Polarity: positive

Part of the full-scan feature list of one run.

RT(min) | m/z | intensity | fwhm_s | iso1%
15.32 | 562.527 | 5.0e1 | 16 | -
15.32 | 522.504 | 3.7e1 | 3 | -
15.32 | 484.488 | 2.5e1 | 3 | -
15.32 | 567.564 | 2.2e1 | 5 | -
15.32 | 680.698 | 2.0e1 | 7 | -
15.32 | 631.596 | 1.9e1 | 3 | -
15.32 | 301.143 | 1.9e1 | 11 | -
15.32 | 102.507 | 1.5e1 | 6 | -
15.32 | 580.195 | 1.3e1 | 4 | -
15.32 | 102.128 | 1.1e1 | 10 | -
15.32 | 697.159 | 9.1e0 | 5 | -
15.33 | 660.638 | 2.9e1 | 7 | -
15.33 | 428.308 | 2.7e1 | 7 | -
15.33 | 605.571 | 2.4e1 | 4 | -
15.33 | 509.269 | 1.5e1 | 7 | -
15.33 | 573.522 | 1.4e1 | 5 | -
15.33 | 559.376 | 1.4e1 | 5 | -
15.33 | 456.449 | 1.4e1 | 2 | -
15.34 | 590.561 | 5.2e1 | 17 | -
15.34 | 596.611 | 4.7e1 | 5 | -
15.34 | 223.989 | 3.6e1 | 6 | -
15.34 | 658.633 | 2.6e1 | 5 | -
15.34 | 117.962 | 2.5e1 | 17 | -
15.34 | 635.634 | 2.4e1 | 8 | -
15.34 | 686.655 | 1.5e1 | 4 | -
15.34 | 229.135 | 1.4e1 | 4 | -
15.34 | 124.964 | 1.3e1 | 6 | -
15.34 | 713.660 | 1.1e1 | 3 | -
15.35 | 592.581 | 5.6e1 | 11 | -
15.35 | 538.527 | 5.2e1 | 16 | -
15.35 | 548.517 | 4.9e1 | 8 | -
15.35 | 634.621 | 4.6e1 | 6 | -
15.35 | 620.612 | 4.4e1 | 5 | -
15.35 | 245.880 | 3.6e1 | 11 | 22
15.35 | 103.956 | 2.0e1 | 6 | -
15.35 | 422.340 | 1.6e1 | 5 | -
15.35 | 643.595 | 1.6e1 | 12 | -
15.35 | 732.718 | 1.4e1 | 5 | -
15.35 | 111.924 | 1.1e1 | 4 | -
15.36 | 636.631 | 4.4e1 | 5 | -
15.36 | 142.989 | 3.8e1 | 13 | -
15.36 | 522.493 | 3.7e1 | 3 | -
15.36 | 146.983 | 2.7e1 | 4 | -
15.36 | 471.323 | 2.6e1 | 4 | -
15.36 | 609.625 | 2.2e1 | 5 | -
15.36 | 544.491 | 2.1e1 | 4 | -
15.36 | 684.635 | 2.0e1 | 7 | -
15.36 | 625.637 | 2.0e1 | 16 | -
15.36 | 661.632 | 1.8e1 | 7 | -
15.36 | 436.366 | 1.4e1 | 8 | -
15.36 | 111.468 | 1.1e1 | 7 | -
15.36 | 600.558 | 3.2e1 | 5 | -
15.36 | 453.773 | 2.8e1 | 4 | -
15.36 | 589.543 | 2.5e1 | 7 | -
15.36 | 528.547 | 2.0e1 | 7 | -
15.36 | 693.597 | 1.7e1 | 5 | -
15.36 | 449.254 | 1.4e1 | 5 | -
15.36 | 240.893 | 9.1e0 | 5 | -
15.37 | 550.535 | 5.5e1 | 5 | -
15.37 | 630.586 | 3.5e1 | 4 | -
15.37 | 551.530 | 2.8e1 | 5 | -
15.37 | 623.628 | 2.5e1 | 4 | -
15.37 | 597.607 | 2.4e1 | 5 | -
15.37 | 535.498 | 2.2e1 | 3 | -
15.37 | 514.542 | 1.7e1 | 8 | -
15.37 | 338.336 | 1.4e1 | 4 | -
15.38 | 566.562 | 5.0e1 | 13 | -
15.38 | 508.486 | 4.0e1 | 14 | -
15.38 | 515.357 | 2.9e1 | 9 | -
15.38 | 482.457 | 2.6e1 | 3 | -
15.38 | 673.648 | 1.7e1 | 5 | -
15.38 | 561.515 | 1.7e1 | 5 | -
15.38 | 559.504 | 1.5e1 | 3 | -
15.38 | 302.896 | 1.4e1 | 5 | -
15.38 | 185.983 | 1.3e1 | 4 | -
15.38 | 455.293 | 1.2e1 | 5 | -
15.39 | 618.587 | 4.3e1 | 10 | -
15.39 | 520.477 | 3.0e1 | 9 | -
15.39 | 607.598 | 2.6e1 | 6 | -
15.39 | 656.601 | 2.3e1 | 4 | -
15.39 | 556.571 | 1.6e1 | 3 | -
15.39 | 384.273 | 1.3e1 | 4 | -
15.39 | 241.888 | 1.2e1 | 4 | -
15.39 | 495.468 | 1.2e1 | 4 | -
15.40 | 540.543 | 5.0e1 | 7 | 37
15.40 | 653.673 | 1.5e1 | 3 | -
15.40 | 643.606 | 1.5e1 | 4 | -
15.41 | 110.015 | 1.5e1 | 3 | -
15.41 | 713.669 | 1.2e1 | 4 | -
15.42 | 554.555 | 4.5e1 | 12 | -
15.42 | 624.643 | 3.9e1 | 6 | -
15.42 | 549.504 | 2.5e1 | 4 | -
15.42 | 651.664 | 2.5e1 | 7 | -
15.42 | 647.617 | 2.2e1 | 4 | -
15.42 | 470.468 | 1.6e1 | 9 | -
15.42 | 102.124 | 9.3e0 | 3 | -
15.42 | 536.514 | 5.6e1 | 7 | -
15.42 | 534.498 | 4.6e1 | 6 | -
15.42 | 586.534 | 2.9e1 | 5 | -
15.42 | 628.581 | 2.6e1 | 10 | -
